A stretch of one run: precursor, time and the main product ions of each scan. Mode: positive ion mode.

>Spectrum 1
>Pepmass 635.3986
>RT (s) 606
#Peak m/z|I(rel)
362.924|100
430.915|91
226.948|74
632.942|41
611.339|30
158.961|30
284.726|29
633.121|27
242.929|23
566.894|23
633.451|23
568.586|22
235.184|22
294.929|22
383.901|21
151.029|21
227.876|21
431.912|21
431.945|20
631.093|20
162.937|20
545.124|20
273.138|20
220.176|19
357.157|19
255.055|18
617.409|18
633.525|18
$$$$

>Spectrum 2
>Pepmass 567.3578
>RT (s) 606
#Peak m/z|I(rel)
226.948|100
430.913|48
362.923|46
294.938|15
265.972|14
158.964|12
363.922|12
498.894|12
203.947|11
349.959|11
260.173|10
227.949|10
228.953|9
565.497|9
363.144|9
364.932|9
564.419|9
321.226|7
431.914|7
293.961|7
312.873|7
428.845|7
429.159|7
217.997|6
301.209|6
369.197|6
364.655|5
431.399|5
$$$$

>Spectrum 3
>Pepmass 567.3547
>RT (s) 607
#Peak m/z|I(rel)
362.924|100
430.913|61
226.952|54
498.905|37
294.938|36
349.934|17
205.014|16
90.980|16
296.992|15
431.033|15
227.841|15
305.135|13
432.918|12
227.954|12
158.966|12
548.344|11
348.343|11
563.443|11
363.969|11
533.317|11
363.931|10
430.851|10
227.256|7
294.976|6
494.745|6
564.506|5
563.580|5
$$$$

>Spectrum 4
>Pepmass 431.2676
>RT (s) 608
#Peak m/z|I(rel)
226.950|100
158.965|27
157.811|14
109.103|13
252.871|11
187.034|10
140.938|10
194.897|9
320.860|9
429.165|9
156.990|8
227.951|8
210.962|8
294.932|7
159.073|6
362.930|6
240.101|5
429.082|4
429.305|4
227.121|4
227.259|3
428.087|3
77.003|3
228.028|2
282.727|1
$$$$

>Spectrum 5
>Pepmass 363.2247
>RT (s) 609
#Peak m/z|I(rel)
158.964|100
226.951|41
359.941|14
361.136|13
133.165|12
250.000|11
176.970|11
294.938|11
227.952|11
90.976|9
296.101|8
$$$$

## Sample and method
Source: Homo sapiens
MS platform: maXis
Material: skin swab
Clinical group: healthy
Method: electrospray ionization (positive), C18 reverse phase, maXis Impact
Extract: ethanol-water (1:1)
Study: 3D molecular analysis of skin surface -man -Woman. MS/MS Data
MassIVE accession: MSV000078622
